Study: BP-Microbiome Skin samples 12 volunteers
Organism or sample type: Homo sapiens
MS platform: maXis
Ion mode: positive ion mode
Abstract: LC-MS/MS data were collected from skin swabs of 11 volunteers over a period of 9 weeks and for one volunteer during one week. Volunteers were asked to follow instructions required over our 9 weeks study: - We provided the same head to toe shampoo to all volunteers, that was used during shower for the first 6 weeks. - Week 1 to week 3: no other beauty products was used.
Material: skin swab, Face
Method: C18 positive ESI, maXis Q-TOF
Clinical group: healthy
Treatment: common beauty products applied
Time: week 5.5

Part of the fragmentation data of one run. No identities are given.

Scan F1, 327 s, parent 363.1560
> 70 %: 363.152
30–70 %: 203.128,143.104,164.078,161.097,211.026,348.257,319.200,361.314,158.969,263.110,218.193,323.244
10–30 %: 211.168,307.180,347.156,345.167,351.664,229.076,349.104,263.171
≤ 10 %: 302.021

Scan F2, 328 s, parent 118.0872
> 70 %: 118.087

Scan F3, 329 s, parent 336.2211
> 70 %: 268.073,107.088,321.232,204.022,234.101,319.286
30–70 %: 189.133,277.221,282.248,302.214,195.098,311.084,321.203,290.172,244.233,281.754

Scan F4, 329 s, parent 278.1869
> 70 %: 278.186
30–70 %: 191.081,90.976,177.128,128.986,243.200,105.071,205.099,244.044
10–30 %: 259.155,243.172
≤ 10 %: 234.183

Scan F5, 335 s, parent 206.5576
> 70 %: 160.991,105.034
30–70 %: 195.051,197.009,179.002,186.041,196.049,165.093
10–30 %: 130.024,161.918,204.054,202.016,106.035,154.977,196.243,195.954,197.988,204.977
≤ 10 %: 199.111,195.098,199.861

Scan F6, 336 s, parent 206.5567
> 70 %: 105.034
30–70 %: 204.059,179.001,113.094,197.014,164.016,196.051,195.049
10–30 %: 105.057,149.099,115.077
≤ 10 %: 169.184,167.875

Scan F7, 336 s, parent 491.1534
> 70 %: 334.100
30–70 %: 163.114,309.179,488.761,277.125,227.138,266.176,184.071,228.105,111.080,288.258,319.182,337.987,475.119,372.255,388.248,334.215,217.120,203.140,222.923,309.239,256.887

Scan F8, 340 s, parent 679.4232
> 70 %: 340.216
30–70 %: 345.179,183.176
10–30 %: 323.190,367.154,341.233,421.212,661.427,379.137,95.085,173.098,661.949,337.190,547.243,223.131,249.169,261.137,507.344,385.117,662.056,335.842,343.215

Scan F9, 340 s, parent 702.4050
> 70 %: 345.172
30–70 %: 163.004,367.151
10–30 %: 379.146,346.176,379.253,347.162,381.142,684.325,397.164
≤ 10 %: 683.313,685.315,121.097,283.161,285.178,700.346,464.279,682.534,196.985,387.235,155.147,667.405

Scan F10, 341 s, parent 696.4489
> 70 %: 340.217
30–70 %: 183.174
10–30 %: 341.219,323.187,336.990,397.163,227.135,110.104,227.163,690.384,311.227,612.991,178.132,379.144,113.134,338.009,213.128,385.309,312.295,696.448,417.861,333.006

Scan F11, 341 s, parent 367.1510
> 70 %: 367.153
30–70 %: 303.148,277.215,123.081,166.975,303.051,245.160,128.116
10–30 %: 231.120,311.119,257.217,267.156,331.245,269.103,274.181,123.132,286.139,162.034,173.127
≤ 10 %: 222.155,117.089,239.029

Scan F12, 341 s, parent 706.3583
> 70 %: 367.154
10–30 %: 345.163,505.114,689.345,583.294,133.066,346.181,449.379,678.407,175.112,403.112,449.265,157.105,447.278,669.338,157.125,311.210,601.318,409.319,200.207,369.132,564.198

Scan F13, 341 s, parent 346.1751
> 70 %: 163.003
10–30 %: 181.013,135.119,125.029,164.011,242.233,328.231
≤ 10 %: 327.245,208.180,204.030,248.978,143.068,311.225,330.269,217.076,145.006,329.201,293.248

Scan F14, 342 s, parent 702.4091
> 70 %: 345.171,163.003
30–70 %: 397.161,519.153,346.175,667.358,347.204,189.089
10–30 %: 681.491,160.958,161.097,286.277,683.318,339.249,501.145,318.983,341.222,391.240,187.109,382.216,661.392,419.142

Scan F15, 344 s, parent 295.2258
> 70 %: 277.216
30–70 %: 237.005,121.104,95.093,151.113,223.208,108.053,90.982,277.241,207.137,141.123,135.075,111.045,259.213
10–30 %: 186.099,221.122

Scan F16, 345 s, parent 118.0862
> 70 %: 118.086
10–30 %: 77.377

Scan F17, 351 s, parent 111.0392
> 70 %: 79.018
30–70 %: 99.013,97.028
10–30 %: 100.034

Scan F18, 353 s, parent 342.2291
> 70 %: 262.273
30–70 %: 177.091,267.188,127.152,183.214,113.134
10–30 %: 163.076,184.216,225.163,301.138,97.025,263.268,340.345,300.188,277.108,327.105,305.033,307.266,245.250

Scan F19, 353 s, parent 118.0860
> 70 %: 118.086
10–30 %: 101.001

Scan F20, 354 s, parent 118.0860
> 70 %: 118.087
≤ 10 %: 118.467

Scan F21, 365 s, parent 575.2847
> 70 %: 575.280
30–70 %: 414.738
10–30 %: 329.211,219.095,415.248,243.221,397.187,171.100,199.128,217.076,219.140,185.186,492.252,558.428,155.105,557.344,351.179,177.107,264.110,415.195,495.402,507.241

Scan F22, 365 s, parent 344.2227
> 70 %: 163.073
30–70 %: 97.094,164.085,321.178,324.245,336.027,152.168,289.143,312.667,320.170,240.257,113.130,247.240,322.180,298.318,326.092,327.206,310.705,284.155
10–30 %: 308.208

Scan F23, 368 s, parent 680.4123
> 70 %: 365.136,337.099
30–70 %: 565.256,364.096,600.470,245.079
10–30 %: 400.168,563.377,99.047,168.105,623.425,243.162,366.143,474.287,78.043,658.287,677.413,94.014,627.457,133.086,297.155,125.103

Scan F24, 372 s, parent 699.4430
> 70 %: 699.442
30–70 %: 388.281,435.319,333.151
10–30 %: 401.306,697.425,697.384,390.292,435.227,600.472,527.306,237.140,459.243,181.020,334.154,548.319,607.422,161.061,227.133,344.882,388.327,389.292

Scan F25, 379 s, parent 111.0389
> 70 %: 96.008,100.033
30–70 %: 101.986
10–30 %: 97.121

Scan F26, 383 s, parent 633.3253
> 70 %: 633.323
10–30 %: 513.372,243.156,412.203
≤ 10 %: 134.086,197.116,265.107,171.144,293.078,441.267,289.251,625.904,363.148,203.174,217.120,305.200,514.384,533.138,626.432,562.009,96.092,133.084

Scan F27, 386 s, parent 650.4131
> 70 %: 570.463
30–70 %: 99.047,571.455,339.257,587.327,309.169,308.324,456.287,530.621,572.468,166.129,169.826,336.991,525.332,618.400,174.941,218.140,361.733,128.161,361.221,117.086,355.732

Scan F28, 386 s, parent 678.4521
> 70 %: 678.447,133.087
30–70 %: 177.113,247.205,89.057,557.398,121.067,669.936,670.440
10–30 %: 248.215,255.237,396.779,670.942,165.062,367.206,490.305,352.749,661.436,671.373,191.106,309.195,340.268

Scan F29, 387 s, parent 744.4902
> 70 %: 744.485
30–70 %: 227.198,577.392,139.076,163.109
10–30 %: 223.166,247.197,663.462,331.231,221.116,469.356,328.231,736.477,89.058,193.076,269.188,485.326,499.317,644.485,133.084,735.977,118.063

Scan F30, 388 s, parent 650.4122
> 70 %: 570.461
30–70 %: 553.430,177.109,221.141,271.262
10–30 %: 571.454,647.916,381.284,90.063,413.225,175.094,283.181,239.149,271.315,460.287,261.140,396.174,381.257,554.410,124.080,136.006,572.449

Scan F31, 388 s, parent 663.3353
> 70 %: 663.334
10–30 %: 661.388,221.140,221.175,469.343,543.385,89.058,143.107,363.245,642.457,268.252,111.084,252.150,182.110,395.284,447.321,283.104,371.167,193.082,243.156,643.241,473.331

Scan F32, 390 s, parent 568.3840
> 70 %: 227.199
30–70 %: 559.875,89.059,228.203,568.383
10–30 %: 247.203,80.055,145.049,374.762,291.232,565.365,496.792,414.074,283.177,499.268,248.101,155.098,177.109,553.400,178.119,560.376,560.879

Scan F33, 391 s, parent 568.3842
> 70 %: 177.111
30–70 %: 133.089,227.198,487.355,182.059,124.075,209.113,366.737,489.372,559.392,228.201,488.350,254.140,316.225,505.944,263.192,403.316
10–30 %: 89.064,175.094,210.121,322.087,323.841

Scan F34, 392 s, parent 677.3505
> 70 %: 677.351
30–70 %: 165.090,391.302
10–30 %: 597.490,143.108,365.277,305.895,139.052,313.216,543.159,247.112,181.162,355.241,661.919,90.100,215.103,235.127,394.316,177.120,223.154,338.185,661.371

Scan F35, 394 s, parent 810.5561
> 70 %: 810.555
30–70 %: 793.530,177.103,709.496,291.219,807.473,337.104
10–30 %: 306.905,450.374,133.089,247.199,771.470,385.157,696.456,121.069,311.200,390.294,405.147,443.247,685.337,166.093,205.128

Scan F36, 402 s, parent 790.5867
> 70 %: 790.590
10–30 %: 787.532,323.255,413.383,102.065,163.086,120.984,177.111,159.079,223.003,761.865,113.134,127.150,113.059,784.467,117.090,353.321,616.456,461.196,785.497,134.093,173.129

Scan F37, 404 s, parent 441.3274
> 70 %: 340.204,89.060,432.816
30–70 %: 439.263,243.156,133.086,85.105,309.683,165.131,297.193,233.162,140.068,383.193,441.333,424.290,175.094,351.201,265.249,433.334,111.078,135.089,144.076

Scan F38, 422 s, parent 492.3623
> 70 %: 177.111
30–70 %: 483.857,484.363,230.151,392.747,232.179,296.190,384.268,199.128,317.700,180.114,177.912,486.333,486.829,357.286,203.180,477.327,413.333,87.043,127.069,143.107,210.118

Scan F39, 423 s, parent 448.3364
> 70 %: 369.296
30–70 %: 439.823,133.084,340.211,348.721,370.301
10–30 %: 127.143,440.831,349.211,318.203,85.103,431.310,101.061,124.076,102.071,199.125,440.319,157.102,254.137,349.724,222.137,235.209

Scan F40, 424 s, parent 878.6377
> 70 %: 878.644
30–70 %: 164.921,313.177,354.091,153.097,175.073,247.065,530.319,792.706,200.097,561.350,228.117,267.065,829.608,249.992,506.355,554.349,615.435,721.433,833.380,351.209,177.115

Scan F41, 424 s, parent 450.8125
> 70 %: 369.300
10–30 %: 449.244,124.082,102.069,440.314,299.266,340.888,109.101,285.057,245.225,416.334,227.229,351.190,340.209,433.259,369.359,299.167,414.378,228.213,229.073,333.180,370.294

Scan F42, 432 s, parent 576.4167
> 70 %: 496.416,576.415
30–70 %: 397.346,497.428,479.398,133.087
10–30 %: 90.061,480.401,398.347,285.278,213.085,573.472,255.256,141.163,332.136,199.150,539.376,237.192,346.164,203.176,415.349,535.348

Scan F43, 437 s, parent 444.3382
> 70 %: 442.384,444.337,167.116,89.062
30–70 %: 188.130,235.938,379.218,321.271,283.254,311.301,137.134,315.266,325.320,189.127,125.092,394.774,324.399,175.070,265.080,368.933
10–30 %: 425.207,145.051

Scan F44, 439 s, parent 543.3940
> 70 %: 535.381
30–70 %: 134.095,142.093,209.185,221.134,437.266,133.079,304.115,221.004,537.351,537.858,193.145,98.105,166.090,540.435,318.228,159.120,175.131,302.059,210.972,368.979,505.408

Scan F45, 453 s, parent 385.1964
> 70 %: 385.197
30–70 %: 272.066
10–30 %: 117.097,256.841,379.718,252.988,219.046,273.081,360.136,161.135,319.186,140.067,360.192,339.257,225.134,137.095,273.119,176.982,193.015,325.206,316.086,343.249

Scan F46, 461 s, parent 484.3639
> 70 %: 133.086,221.142
30–70 %: 478.831,475.854,478.327,476.853,476.345,102.069,287.176,299.292,117.089,210.119,89.059,85.100,282.248,243.144,111.074,349.215,362.225,427.798,356.775,363.232

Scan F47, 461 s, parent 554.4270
> 70 %: 554.430
30–70 %: 215.124,132.109,327.214
10–30 %: 89.062,99.122,361.828,181.124,133.105,548.384,225.160,90.063,419.386,487.364,102.069,322.251,357.169,124.080,151.111,497.284,337.115,526.480

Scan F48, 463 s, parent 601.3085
> 70 %: 601.310
30–70 %: 315.097,89.064,325.212
10–30 %: 177.111,471.184,599.445,133.093,173.150,581.392,183.069,582.455,408.338,214.154,146.058,439.997,378.916,598.473,99.043,117.089,167.181,599.503

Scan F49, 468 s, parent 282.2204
> 70 %: 282.222
10–30 %: 280.285,157.125,197.152,211.135,101.057,195.101
≤ 10 %: 80.948,134.102,153.124,214.189,107.125,216.163,111.972,221.228,194.097,169.086

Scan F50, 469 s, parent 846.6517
> 70 %: 846.652
30–70 %: 173.153,115.112
10–30 %: 117.091,219.166,117.918,566.600,133.084,174.159,183.098,799.533,830.685,210.144,761.146,233.192,591.337,279.158,411.308,423.340,530.360,804.865,333.137

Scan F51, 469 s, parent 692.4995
> 70 %: 692.504
10–30 %: 689.542,133.091,137.104
≤ 10 %: 688.539,369.319,370.799,676.622,173.111,688.581,689.997,415.268,581.723,671.527,191.142,690.431,420.299,558.415,154.087,222.158,311.294,424.319

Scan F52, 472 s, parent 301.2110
> 70 %: 301.213
10–30 %: 109.105,96.096,123.114,124.124,144.112,240.241,299.277,188.087,258.253,98.064,145.128,276.262
≤ 10 %: 185.872,222.226,107.071,154.011

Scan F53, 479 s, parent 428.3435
> 70 %: 428.341
30–70 %: 111.124,153.104
10–30 %: 147.125,209.133,409.315,139.074,276.209,117.093,155.086,273.260,137.135,191.175,313.177,381.226,187.145,405.099,233.906,424.286,256.927,257.242,177.051

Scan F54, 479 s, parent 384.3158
> 70 %: 384.320
30–70 %: 365.324,111.084,368.391,100.076,300.182,382.337,132.084,334.157,363.171,123.077,132.990,265.939,85.063,254.121,326.372,327.229,349.319,361.246,359.186,197.063
10–30 %: 381.044

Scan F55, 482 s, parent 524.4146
> 70 %: 524.414
10–30 %: 517.009,407.335,479.400,147.130,128.078,133.082,347.312,236.996,163.150,521.789,177.118,209.126,507.389,89.062,257.242,301.213,290.186,522.353,313.265,82.951,507.433

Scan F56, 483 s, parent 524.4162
> 70 %: 133.089,516.092,524.415,140.070,507.423
30–70 %: 220.936,381.326,102.043,280.262,486.352,521.349,229.197,382.322,522.594,268.064,478.179,491.336,283.178,434.200,415.168,504.336,101.071

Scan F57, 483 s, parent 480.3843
> 70 %: 480.378,435.367
30–70 %: 239.145,465.369,455.655,117.087,381.312,320.716,195.137,223.128,436.374,133.087,97.025,149.128,313.276,464.369
10–30 %: 85.103,267.143,127.157,420.312,443.311,250.191

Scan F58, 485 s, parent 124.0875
> 70 %: 124.090
10–30 %: 124.036,123.090

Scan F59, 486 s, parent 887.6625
> 70 %: 173.153
30–70 %: 231.197,117.091,174.157
10–30 %: 585.349,233.171,423.345,471.335,483.376,254.898,290.238,195.137,522.429,176.135,218.184,593.447,99.069,439.301,769.241,887.652,231.235,489.346

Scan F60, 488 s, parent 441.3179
> 70 %: 441.320
30–70 %: 95.049,234.901,81.072,409.170,202.859,242.193
10–30 %: 141.052,161.013,256.210,82.948,162.140,363.179,425.376,203.123,263.239,367.133,188.120,280.907,233.077,398.131,439.318
